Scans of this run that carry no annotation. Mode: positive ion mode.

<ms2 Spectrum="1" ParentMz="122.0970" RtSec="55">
<x>122.095 105.071 104.993 104.010 97.909 84.959</x>
<abundance>0.74 1.00 0.32 0.20 0.19 0.21</abundance>
</ms2>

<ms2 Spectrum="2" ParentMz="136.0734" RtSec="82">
<x>136.073 108.428</x>
<abundance>1.00 0.04</abundance>
</ms2>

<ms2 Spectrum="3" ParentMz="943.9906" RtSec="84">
<x>943.997 841.354 832.632 824.160 802.347 659.251 615.802 557.843 454.931 183.096</x>
<abundance>1.00 0.05 0.20 0.12 0.15 0.25 0.24 0.08 0.17 0.16</abundance>
</ms2>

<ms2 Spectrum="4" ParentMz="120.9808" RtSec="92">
<x>120.982 115.994 103.969 84.962</x>
<abundance>0.37 0.19 0.19 1.00</abundance>
</ms2>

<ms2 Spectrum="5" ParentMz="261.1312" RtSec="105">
<x>261.130 259.117 243.085 242.924 225.040 223.066 129.030</x>
<abundance>1.00 0.20 0.22 0.19 0.23 0.22 0.19</abundance>
</ms2>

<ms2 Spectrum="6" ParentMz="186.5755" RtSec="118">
<x>185.022 175.068 166.064 163.001 157.060 148.052 139.018 131.026 125.048 83.095</x>
<abundance>0.30 0.55 1.00 0.27 0.49 0.24 0.22 0.23 0.22 0.22</abundance>
</ms2>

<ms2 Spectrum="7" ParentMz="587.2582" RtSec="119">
<x>587.263 501.189 450.188 327.139 314.118 313.110 297.137 258.064 251.070 216.043</x>
<abundance>1.00 0.44 0.73 0.46 0.44 0.83 0.70 0.40 0.53 0.42</abundance>
</ms2>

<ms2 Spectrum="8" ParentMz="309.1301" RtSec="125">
<x>309.130 306.940 268.157 266.910 235.100 211.133 193.122 167.911 123.116</x>
<abundance>1.00 0.10 0.11 0.07 0.13 0.16 0.16 0.05 0.24</abundance>
</ms2>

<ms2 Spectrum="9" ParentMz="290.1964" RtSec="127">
<x>290.199 276.092 273.043 271.095 264.078 263.059 261.042 254.913 190.082 145.048</x>
<abundance>1.00 0.30 0.13 0.13 0.15 0.15 0.15 0.19 0.20 0.19</abundance>
</ms2>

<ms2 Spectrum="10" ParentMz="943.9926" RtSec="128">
<x>943.994 787.944 730.583 702.729 638.998 618.386 512.065 443.128 438.537 314.164</x>
<abundance>1.00 0.20 0.25 0.14 0.23 0.15 0.16 0.15 0.18 0.24</abundance>
</ms2>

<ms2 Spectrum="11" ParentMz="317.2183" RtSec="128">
<x>317.218 306.899 300.202 266.956 235.052 222.924 198.134 149.062 128.115 126.102</x>
<abundance>1.00 0.27 0.27 0.28 0.28 0.26 0.28 0.24 0.29 0.32</abundance>
</ms2>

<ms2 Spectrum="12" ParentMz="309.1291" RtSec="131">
<x>309.130 307.122 296.028 250.118 233.050 223.099 221.229 194.992 193.147</x>
<abundance>1.00 0.13 0.05 0.23 0.17 0.27 0.11 0.16 0.18</abundance>
</ms2>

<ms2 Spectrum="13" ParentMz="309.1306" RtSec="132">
<x>309.127 291.179 289.889 285.054 264.174 249.098 222.994 175.125 173.047 103.037</x>
<abundance>1.00 0.19 0.17 0.17 0.14 0.21 0.14 0.23 0.20 0.15</abundance>
</ms2>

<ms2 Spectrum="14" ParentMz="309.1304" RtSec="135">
<x>309.130 291.075 267.050 251.970 242.902 220.010 201.144 176.041 155.071 85.032</x>
<abundance>1.00 0.18 0.25 0.18 0.16 0.15 0.24 0.16 0.18 0.15</abundance>
</ms2>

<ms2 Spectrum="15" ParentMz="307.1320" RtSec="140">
<x>307.134 300.047 291.128 277.008 214.089 179.048 163.992 162.020 129.089 116.018</x>
<abundance>0.65 0.38 0.42 0.40 0.35 0.55 0.36 1.00 0.51 0.46</abundance>
</ms2>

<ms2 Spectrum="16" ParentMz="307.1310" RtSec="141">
<x>307.134 291.196 289.113 188.077 179.052 174.054 162.023 144.009 129.089 113.062</x>
<abundance>1.00 0.39 0.39 0.40 0.45 0.36 0.96 0.39 0.35 0.39</abundance>
</ms2>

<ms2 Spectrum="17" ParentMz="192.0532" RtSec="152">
<x>174.973 160.590 155.990 150.358 121.061</x>
<abundance>0.77 0.19 0.42 0.19 1.00</abundance>
</ms2>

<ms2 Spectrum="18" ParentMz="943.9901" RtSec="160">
<x>943.991 794.402 784.364 720.220 708.526 673.424 575.115 370.130 291.084 283.061</x>
<abundance>1.00 0.18 0.26 0.21 0.19 0.24 0.17 0.21 0.21 0.21</abundance>
</ms2>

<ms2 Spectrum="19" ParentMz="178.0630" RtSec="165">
<x>155.041 146.038 143.107 137.038 124.045 116.041 111.048 106.038 93.029 89.942</x>
<abundance>0.38 0.56 0.35 0.36 1.00 0.40 0.64 0.36 0.33 0.43</abundance>
</ms2>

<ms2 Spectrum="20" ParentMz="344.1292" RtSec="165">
<x>319.064 256.830 255.160 238.084 236.081 229.048 192.072 173.102 146.040 115.044</x>
<abundance>0.13 0.14 0.13 0.11 1.00 0.11 0.14 0.12 0.12 0.13</abundance>
</ms2>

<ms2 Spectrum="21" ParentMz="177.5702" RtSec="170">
<x>161.014 160.032 157.045 143.043 135.008 124.010 112.086 111.082 101.061 89.942</x>
<abundance>0.30 0.35 0.33 0.26 0.25 0.25 0.28 1.00 0.32 0.32</abundance>
</ms2>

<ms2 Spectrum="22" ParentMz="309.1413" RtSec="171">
<x>309.139 307.146 269.228 266.149 243.110 242.111 241.104 237.086 165.126 165.067</x>
<abundance>1.00 0.23 0.21 0.21 0.23 0.29 0.82 0.25 0.20 0.20</abundance>
</ms2>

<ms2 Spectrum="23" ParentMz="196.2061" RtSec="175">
<x>196.204 177.054 176.979 156.044 133.092 115.135 105.038</x>
<abundance>1.00 0.14 0.27 0.21 0.13 0.19 0.23</abundance>
</ms2>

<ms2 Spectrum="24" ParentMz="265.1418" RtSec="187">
<x>265.142 258.162 209.115 207.087 206.097 205.083 173.057 172.037 167.105 141.080</x>
<abundance>1.00 0.18 0.23 0.16 0.14 0.15 0.17 0.14 0.13 0.13</abundance>
</ms2>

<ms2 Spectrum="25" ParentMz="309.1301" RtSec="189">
<x>309.131 307.153 280.023 263.072 206.074 195.902 155.108 131.042 117.069 98.100</x>
<abundance>1.00 0.36 0.22 0.25 0.22 0.22 0.20 0.20 0.19 0.29</abundance>
</ms2>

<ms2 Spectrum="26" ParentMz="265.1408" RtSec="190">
<x>265.140 246.068 243.019 221.053 213.070 209.121 205.082 167.122 135.082 91.054</x>
<abundance>1.00 0.20 0.27 0.31 0.19 0.23 0.30 0.32 0.20 0.25</abundance>
</ms2>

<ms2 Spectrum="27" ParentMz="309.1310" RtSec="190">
<x>309.131 307.147 299.095 291.039 268.141 250.918 235.069 211.032 140.985 122.026</x>
<abundance>1.00 0.14 0.14 0.20 0.16 0.15 0.16 0.19 0.21 0.13</abundance>
</ms2>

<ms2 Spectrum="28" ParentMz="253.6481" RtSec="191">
<x>245.135 234.947 233.071 217.133 202.178 202.133 193.138 186.128 162.023 103.037</x>
<abundance>0.44 0.67 0.36 0.41 0.37 0.75 0.41 0.67 1.00 0.34</abundance>
</ms2>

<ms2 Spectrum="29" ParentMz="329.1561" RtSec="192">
<x>329.153 327.140 322.880 312.132 255.096 234.151 233.083 230.113 202.898 194.061</x>
<abundance>1.00 0.59 0.16 0.18 0.17 0.15 0.17 0.14 0.20 0.22</abundance>
</ms2>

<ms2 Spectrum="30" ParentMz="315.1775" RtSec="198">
<x>315.177 313.161 308.947 273.124 272.062 255.094 197.111 181.030 176.906 149.059</x>
<abundance>1.00 0.09 0.10 0.09 0.09 0.09 0.08 0.09 0.09 0.13</abundance>
</ms2>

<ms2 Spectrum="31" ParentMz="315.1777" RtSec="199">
<x>315.180 294.997 271.084 237.881 228.912 201.025 193.122 177.128 150.062 109.026</x>
<abundance>1.00 0.17 0.16 0.16 0.20 0.15 0.20 0.16 0.20 0.17</abundance>
</ms2>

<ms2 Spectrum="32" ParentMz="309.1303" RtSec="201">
<x>309.130 307.160 299.916 292.921 292.172 291.199 287.936 246.872 240.024 89.062</x>
<abundance>1.00 0.17 0.23 0.15 0.15 0.15 0.20 0.18 0.29 0.24</abundance>
</ms2>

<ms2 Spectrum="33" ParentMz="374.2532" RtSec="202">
<x>374.253 282.862 253.157 235.015 217.142 208.040 199.160 135.115 107.082 85.029</x>
<abundance>1.00 0.06 0.06 0.07 0.06 0.07 0.05 0.11 0.05 0.06</abundance>
</ms2>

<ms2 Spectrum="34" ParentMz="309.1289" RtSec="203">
<x>309.132 291.067 243.063 203.145 191.088 181.043 141.087 121.080 110.075 93.066</x>
<abundance>1.00 0.18 0.17 0.17 0.14 0.15 0.14 0.16 0.16 0.17</abundance>
</ms2>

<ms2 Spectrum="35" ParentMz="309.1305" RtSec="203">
<x>309.128 293.187 275.172 254.175 203.975 166.100 156.079 144.102 133.101 85.034</x>
<abundance>1.00 0.14 0.17 0.15 0.17 0.15 0.13 0.13 0.17 0.17</abundance>
</ms2>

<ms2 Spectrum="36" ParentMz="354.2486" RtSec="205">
<x>354.250 336.904 254.877 191.129 184.079 161.120 131.099 129.092 104.111 103.076</x>
<abundance>1.00 0.22 0.24 0.25 0.34 0.25 0.24 0.22 0.22 0.88</abundance>
</ms2>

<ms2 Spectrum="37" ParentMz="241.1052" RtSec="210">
<x>241.103 229.114 210.951 208.083 194.906 173.026 160.961 141.054 137.059</x>
<abundance>1.00 0.12 0.12 0.16 0.15 0.14 0.05 0.10 0.05</abundance>
</ms2>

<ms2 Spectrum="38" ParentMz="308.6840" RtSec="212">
<x>307.151 289.154 252.134 212.919 200.134 173.096 162.023 159.076 112.111 85.049</x>
<abundance>1.00 0.71 0.67 0.65 0.83 0.69 0.71 0.77 0.73 0.65</abundance>
</ms2>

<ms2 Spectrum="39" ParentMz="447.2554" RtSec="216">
<x>447.257 445.236 402.241 389.844 331.130 323.862 317.979 270.076 228.128 163.026</x>
<abundance>1.00 0.15 0.04 0.04 0.17 0.04 0.04 0.05 0.04 0.04</abundance>
</ms2>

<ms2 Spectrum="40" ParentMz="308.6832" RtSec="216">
<x>307.161 273.157 193.006 179.047 164.027 144.011 116.015 113.060 99.080 97.101</x>
<abundance>1.00 0.49 0.50 0.55 0.47 0.42 0.65 0.73 0.73 0.48</abundance>
</ms2>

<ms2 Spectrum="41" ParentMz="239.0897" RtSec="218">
<x>239.089 234.975 221.119 220.924 216.966 211.090 179.005 155.004 139.079</x>
<abundance>1.00 0.12 0.11 0.15 0.08 0.05 0.14 0.10 0.12</abundance>
</ms2>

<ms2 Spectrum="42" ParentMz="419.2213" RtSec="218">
<x>419.225 417.212 403.164 383.194 383.146 362.992 317.114 249.077 241.179 205.157</x>
<abundance>1.00 0.34 0.35 0.36 0.42 0.34 0.36 0.31 0.62 0.62</abundance>
</ms2>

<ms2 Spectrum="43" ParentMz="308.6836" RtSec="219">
<x>307.165 307.108 306.958 299.685 279.117 275.059 220.163 181.043 162.897 162.019</x>
<abundance>0.70 0.93 0.66 0.56 0.61 0.70 0.70 0.57 0.64 1.00</abundance>
</ms2>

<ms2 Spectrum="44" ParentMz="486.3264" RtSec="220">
<x>486.326 471.331 438.227 363.967 340.263 334.073 235.143 147.100 117.090 103.077</x>
<abundance>1.00 0.22 0.18 0.18 0.29 0.21 0.17 0.29 0.18 0.18</abundance>
</ms2>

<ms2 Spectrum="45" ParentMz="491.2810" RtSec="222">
<x>491.282 479.215 450.227 419.497 362.446 360.156 356.792 324.307 273.131 178.055</x>
<abundance>1.00 0.13 0.13 0.14 0.13 0.13 0.12 0.17 0.14 0.13</abundance>
</ms2>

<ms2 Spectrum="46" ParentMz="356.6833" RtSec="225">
<x>356.683 348.174 290.960 269.176 268.154 258.082 184.073 179.046 162.019 104.109</x>
<abundance>0.34 0.28 0.25 0.28 0.31 0.26 0.78 0.43 0.26 1.00</abundance>
</ms2>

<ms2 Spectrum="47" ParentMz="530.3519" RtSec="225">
<x>530.350 508.308 472.815 449.201 408.009 284.170 235.162 147.106 129.089 89.060</x>
<abundance>1.00 0.22 0.19 0.19 0.20 0.16 0.19 0.16 0.19 0.17</abundance>
</ms2>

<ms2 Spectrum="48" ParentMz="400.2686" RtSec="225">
<x>400.270 390.407 323.998 221.163 207.173 201.169 198.161 197.164 85.023 83.048</x>
<abundance>1.00 0.21 0.23 0.17 0.20 0.17 0.30 0.16 0.16 0.16</abundance>
</ms2>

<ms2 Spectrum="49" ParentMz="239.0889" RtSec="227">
<x>239.088 237.102 234.012 194.156 167.022 154.063 105.003</x>
<abundance>1.00 0.08 0.07 0.07 0.11 0.13 0.10</abundance>
</ms2>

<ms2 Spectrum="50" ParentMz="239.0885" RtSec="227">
<x>239.088 223.045 213.973 192.898 164.060 156.996 137.841 105.003</x>
<abundance>1.00 0.18 0.11 0.22 0.29 0.21 0.05 0.19</abundance>
</ms2>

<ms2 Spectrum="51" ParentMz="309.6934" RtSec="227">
<x>293.214 290.873 287.053 262.910 255.867 248.941 195.092 162.020 144.097 116.017</x>
<abundance>0.80 0.90 0.72 0.77 0.74 0.85 0.80 0.74 0.85 1.00</abundance>
</ms2>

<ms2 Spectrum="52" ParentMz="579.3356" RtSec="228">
<x>579.333 576.374 553.035 537.284 323.973 313.333 295.990 282.082 278.847 251.082</x>
<abundance>1.00 0.09 0.08 0.17 0.10 0.11 0.10 0.08 0.09 0.08</abundance>
</ms2>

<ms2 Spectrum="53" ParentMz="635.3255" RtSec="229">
<x>635.324 615.016 489.281 464.413 384.214 321.173 283.067 272.867 235.189 104.074</x>
<abundance>1.00 0.14 0.13 0.18 0.15 0.12 0.13 0.14 0.15 0.13</abundance>
</ms2>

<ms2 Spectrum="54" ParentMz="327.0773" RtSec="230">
<x>327.077 311.071 309.060 291.059 239.102 237.101 219.090 201.078 183.069 91.058</x>
<abundance>1.00 0.15 0.17 0.11 0.11 0.48 0.26 0.28 0.14 0.12</abundance>
</ms2>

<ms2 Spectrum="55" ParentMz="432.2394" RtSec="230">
<x>432.239 416.240 393.103 311.223 297.074 275.199 166.030 161.100 160.115 91.052</x>
<abundance>1.00 0.25 0.21 0.61 0.23 0.27 0.21 0.33 0.21 0.24</abundance>
</ms2>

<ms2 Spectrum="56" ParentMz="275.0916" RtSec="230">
<x>275.092 242.132 219.051 213.079 199.093 179.119 173.057 166.996 148.986 135.087</x>
<abundance>0.38 0.23 0.16 0.15 0.21 0.16 0.12 0.20 1.00 0.15</abundance>
</ms2>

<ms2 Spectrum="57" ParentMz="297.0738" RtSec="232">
<x>297.075 295.185 269.064 266.126 253.178 237.089 190.078 152.961 139.116 99.081</x>
<abundance>1.00 0.12 0.12 0.14 0.11 0.14 0.13 0.14 0.15 0.12</abundance>
</ms2>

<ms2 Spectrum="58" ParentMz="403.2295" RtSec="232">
<x>403.228 359.105 301.168 217.109 215.127 197.186 189.110 162.021 145.048 144.102</x>
<abundance>1.00 0.04 0.05 0.05 0.04 0.06 0.04 0.05 0.04 0.05</abundance>
</ms2>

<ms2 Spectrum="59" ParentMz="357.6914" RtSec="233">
<x>349.192 287.067 279.234 269.175 255.198 184.071 179.143 151.145 104.107 91.054</x>
<abundance>0.59 0.56 0.68 0.81 0.52 1.00 0.52 0.54 0.56 0.51</abundance>
</ms2>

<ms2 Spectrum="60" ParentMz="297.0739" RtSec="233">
<x>297.074 295.150 289.969 275.039 247.040 242.926 177.112 153.090 152.118 107.059</x>
<abundance>1.00 0.25 0.12 0.12 0.16 0.14 0.13 0.12 0.13 0.15</abundance>
</ms2>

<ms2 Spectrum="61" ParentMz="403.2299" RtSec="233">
<x>403.232 392.135 327.084 301.158 275.865 260.911 257.143 213.111 145.048 130.095</x>
<abundance>1.00 0.28 0.24 0.22 0.23 0.26 0.24 0.40 0.25 0.22</abundance>
</ms2>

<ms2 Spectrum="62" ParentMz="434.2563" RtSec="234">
<x>434.257 367.821 314.239 313.240 295.225 253.214 184.083 151.152 135.117 122.029</x>
<abundance>1.00 0.18 0.24 0.49 0.38 0.25 0.20 0.19 0.44 0.22</abundance>
</ms2>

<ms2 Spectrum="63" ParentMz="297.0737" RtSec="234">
<x>297.075 281.190 253.188 243.053 217.116 216.110 215.107 201.081 153.127 147.077</x>
<abundance>1.00 0.24 0.23 0.25 0.21 0.24 0.25 0.29 0.22 0.28</abundance>
</ms2>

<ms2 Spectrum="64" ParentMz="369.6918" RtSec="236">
<x>361.208 327.082 311.050 279.194 238.161 187.052 184.075 147.077 129.068 99.087</x>
<abundance>0.18 0.29 0.19 0.17 0.17 0.18 1.00 0.18 0.23 0.18</abundance>
</ms2>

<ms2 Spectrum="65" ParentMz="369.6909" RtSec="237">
<x>258.109 257.152 184.073 179.049 159.106 139.154 133.099 104.108 99.087 83.090</x>
<abundance>0.50 0.13 0.75 0.21 0.13 0.13 0.13 1.00 0.28 0.21</abundance>
</ms2>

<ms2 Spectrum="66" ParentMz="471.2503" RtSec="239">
<x>471.252 453.235 380.255 368.224 358.151 357.149 285.192 269.090 254.137 111.084</x>
<abundance>0.74 0.18 0.15 0.18 0.24 1.00 0.15 0.19 0.24 0.16</abundance>
</ms2>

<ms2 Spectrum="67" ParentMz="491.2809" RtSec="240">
<x>491.283 489.222 471.175 447.279 407.217 289.066 253.186 196.006 166.018 125.095</x>
<abundance>1.00 0.09 0.05 0.05 0.06 0.05 0.07 0.05 0.05 0.05</abundance>
</ms2>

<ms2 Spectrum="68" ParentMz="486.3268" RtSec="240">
<x>486.323 483.264 480.162 448.180 443.144 388.132 346.180 327.166 309.149 103.075</x>
<abundance>1.00 0.14 0.14 0.16 0.24 0.14 0.17 0.22 0.15 0.14</abundance>
</ms2>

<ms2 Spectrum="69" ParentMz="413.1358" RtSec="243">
<x>413.142 411.167 300.122 174.130 160.947 144.935 142.993 142.938 135.112 107.091</x>
<abundance>0.30 0.47 0.55 0.26 0.27 0.30 0.23 1.00 0.25 0.22</abundance>
</ms2>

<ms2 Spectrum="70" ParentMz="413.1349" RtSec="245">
<x>411.161 301.138 300.185 300.132 282.113 236.076 161.133 151.074 142.939 109.101</x>
<abundance>0.81 0.55 0.36 0.53 0.35 0.32 0.47 0.49 1.00 0.35</abundance>
</ms2>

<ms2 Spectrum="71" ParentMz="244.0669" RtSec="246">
<x>244.068 227.048 217.104 205.010 193.014 178.999 176.049 154.026 117.060 116.968</x>
<abundance>1.00 0.26 0.20 0.35 0.28 0.45 0.29 0.26 0.31 0.24</abundance>
</ms2>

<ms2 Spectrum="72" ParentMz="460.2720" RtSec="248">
<x>460.277 363.250 345.177 339.255 339.086 245.139 207.119 163.156 161.126 145.106</x>
<abundance>1.00 0.19 0.19 0.28 0.19 0.30 0.19 0.19 0.19 0.17</abundance>
</ms2>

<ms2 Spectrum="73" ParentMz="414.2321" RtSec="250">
<x>414.232 295.227 293.216 275.201 142.940 138.061 135.116 122.028 120.024 119.092</x>
<abundance>1.00 0.35 0.69 0.44 0.67 0.28 0.29 0.38 0.28 0.28</abundance>
</ms2>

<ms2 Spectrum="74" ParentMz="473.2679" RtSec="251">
<x>473.272 466.028 295.229 283.100 277.214 271.839 179.048 163.111 145.096 102.087</x>
<abundance>1.00 0.24 0.28 0.33 0.51 0.26 0.38 0.24 0.23 0.27</abundance>
</ms2>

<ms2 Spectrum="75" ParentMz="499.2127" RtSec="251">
<x>499.213 496.237 484.176 359.075 285.104 191.104 187.109 154.981 109.103 105.066</x>
<abundance>1.00 0.11 0.16 0.09 0.10 0.10 0.09 0.11 0.09 0.09</abundance>
</ms2>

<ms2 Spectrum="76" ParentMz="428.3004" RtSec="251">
<x>428.300 406.197 381.032 330.381 257.101 256.096 253.192 226.188 146.055 85.027</x>
<abundance>1.00 0.18 0.17 0.17 0.19 0.19 0.26 0.17 0.20 0.34</abundance>
</ms2>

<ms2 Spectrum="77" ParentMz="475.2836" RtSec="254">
<x>473.266 401.307 374.440 180.048 179.143 179.048 164.019 163.034 161.134 95.088</x>
<abundance>0.38 0.33 0.32 0.30 0.36 1.00 0.43 0.28 0.34 0.36</abundance>
</ms2>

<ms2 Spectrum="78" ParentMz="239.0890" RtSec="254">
<x>239.087 233.932 233.041 175.080 163.079 149.010 134.107 94.112</x>
<abundance>1.00 0.15 0.07 0.07 0.15 0.10 0.10 0.10</abundance>
</ms2>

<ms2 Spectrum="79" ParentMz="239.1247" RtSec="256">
<x>239.124 204.023 164.083 163.072 157.930 143.173 98.108 90.978</x>
<abundance>1.00 0.03 0.03 0.02 0.01 0.03 0.03 0.04</abundance>
</ms2>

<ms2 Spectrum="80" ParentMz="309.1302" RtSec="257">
<x>309.128 289.074 271.060 261.030 243.883 241.110 231.105 225.021 223.032 181.029</x>
<abundance>1.00 0.23 0.23 0.19 0.30 0.20 0.32 0.32 0.20 0.19</abundance>
</ms2>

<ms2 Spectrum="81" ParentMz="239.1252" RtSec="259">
<x>239.125 234.102 221.127 215.934 169.015 165.056 150.981</x>
<abundance>1.00 0.05 0.05 0.09 0.05 0.07 0.07</abundance>
</ms2>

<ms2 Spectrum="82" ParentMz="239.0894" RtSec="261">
<x>239.090 221.122 217.909 217.753 194.881 188.077 163.076</x>
<abundance>1.00 0.31 0.10 0.10 0.30 0.27 0.27</abundance>
</ms2>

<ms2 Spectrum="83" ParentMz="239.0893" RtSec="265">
<x>239.089 223.057 208.097 204.958 147.084 139.109 105.036</x>
<abundance>1.00 0.21 0.28 0.18 0.21 0.20 0.32</abundance>
</ms2>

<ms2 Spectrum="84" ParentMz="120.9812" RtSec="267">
<x>120.980 102.967 84.961</x>
<abundance>0.75 0.66 1.00</abundance>
</ms2>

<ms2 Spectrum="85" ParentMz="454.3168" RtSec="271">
<x>454.318 452.308 435.409 417.203 375.254 326.098 159.108 145.048 125.079 89.058</x>
<abundance>1.00 0.36 0.25 0.26 0.30 0.33 0.29 0.52 0.27 0.27</abundance>
</ms2>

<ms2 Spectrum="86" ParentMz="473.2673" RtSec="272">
<x>473.267 471.241 448.879 402.791 367.352 295.223 277.266 177.109 116.017 115.080</x>
<abundance>1.00 0.19 0.20 0.17 0.18 0.21 0.17 0.20 0.17 0.21</abundance>
</ms2>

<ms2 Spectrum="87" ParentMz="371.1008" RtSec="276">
<x>371.100 343.105 337.098 275.082 259.797 257.065 232.048 211.097 181.046 175.112</x>
<abundance>1.00 0.18 0.56 0.20 0.20 0.25 0.17 0.17 0.19 0.23</abundance>
</ms2>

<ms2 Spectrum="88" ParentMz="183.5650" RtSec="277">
<x>181.063 179.022 177.988 172.056 163.051 161.012 160.968 147.002 141.960 124.991</x>
<abundance>0.55 0.89 0.41 1.00 0.47 0.67 0.41 0.41 0.71 0.71</abundance>
</ms2>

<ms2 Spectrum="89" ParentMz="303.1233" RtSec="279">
<x>303.127 288.169 287.150 170.096 148.987 123.116 114.064 113.061 113.035 107.084</x>
<abundance>0.39 0.14 0.20 0.14 0.97 0.15 0.14 1.00 0.11 0.17</abundance>
</ms2>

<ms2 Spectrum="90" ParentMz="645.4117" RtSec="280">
<x>566.321 488.175 366.281 365.275 344.310 307.268 262.215 240.233 134.089 133.085</x>
<abundance>0.10 0.12 0.20 1.00 0.15 0.13 0.19 0.12 0.11 0.25</abundance>
</ms2>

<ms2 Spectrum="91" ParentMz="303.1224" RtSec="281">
<x>303.127 259.832 249.124 241.229 209.133 166.999 163.151 155.143 148.987 113.061</x>
<abundance>0.68 0.19 0.36 0.19 0.21 0.18 0.19 0.18 0.78 1.00</abundance>
</ms2>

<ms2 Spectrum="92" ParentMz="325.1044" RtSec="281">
<x>325.107 321.655 304.858 303.288 300.102 290.252 275.050 213.161 197.036 165.090</x>
<abundance>1.00 0.09 0.11 0.12 0.09 0.09 0.09 0.13 0.10 0.13</abundance>
</ms2>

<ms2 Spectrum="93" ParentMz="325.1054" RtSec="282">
<x>325.107 323.217 323.192 315.661 257.891 247.122 195.142 184.127 84.051</x>
<abundance>1.00 0.26 0.11 0.18 0.19 0.11 0.15 0.23 0.29</abundance>
</ms2>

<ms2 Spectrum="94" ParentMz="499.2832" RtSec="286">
<x>499.283 464.253 303.234 195.100 171.119 162.013 144.013 132.092 101.087 97.011</x>
<abundance>1.00 0.14 0.14 0.11 0.11 0.13 0.10 0.11 0.13 0.11</abundance>
</ms2>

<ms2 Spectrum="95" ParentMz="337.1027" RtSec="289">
<x>337.103 318.925 287.163 273.200 265.133 257.081 249.171 229.104 196.056 155.063</x>
<abundance>1.00 0.27 0.29 0.25 0.36 0.31 0.24 0.29 0.34 0.30</abundance>
</ms2>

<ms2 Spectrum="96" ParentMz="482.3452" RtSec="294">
<x>482.352 464.847 464.783 463.689 419.159 298.862 279.233 239.084 239.041 105.032</x>
<abundance>1.00 0.30 0.33 0.40 0.38 0.31 0.28 0.33 0.29 0.29</abundance>
</ms2>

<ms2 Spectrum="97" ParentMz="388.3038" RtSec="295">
<x>388.305 368.877 347.877 282.334 267.913 264.854 224.893 209.078 172.011 85.030</x>
<abundance>1.00 0.14 0.12 0.15 0.12 0.12 0.12 0.14 0.13 0.31</abundance>
</ms2>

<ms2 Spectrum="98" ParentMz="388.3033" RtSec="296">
<x>388.306 386.284 359.045 348.989 334.859 310.821 284.896 221.071 145.050 85.026</x>
<abundance>1.00 0.17 0.17 0.20 0.18 0.17 0.17 0.18 0.19 0.29</abundance>
</ms2>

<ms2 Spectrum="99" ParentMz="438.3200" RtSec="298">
<x>438.319 318.878 277.191 169.121 161.138 139.072 123.047 121.107 99.083 85.032</x>
<abundance>1.00 0.09 0.13 0.09 0.09 0.09 0.11 0.10 0.10 0.11</abundance>
</ms2>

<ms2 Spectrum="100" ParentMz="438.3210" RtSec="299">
<x>438.320 350.882 309.220 298.800 277.211 269.114 202.111 144.102 131.049 84.088</x>
<abundance>1.00 0.13 0.13 0.15 0.13 0.15 0.15 0.15 0.17 0.14</abundance>
</ms2>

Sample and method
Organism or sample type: Homo sapiens
Acquired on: maXis
Material: skin swab, armpit
Time: Week 6
Clinical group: healthy
Method: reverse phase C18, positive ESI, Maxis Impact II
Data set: Lululemon clothes study
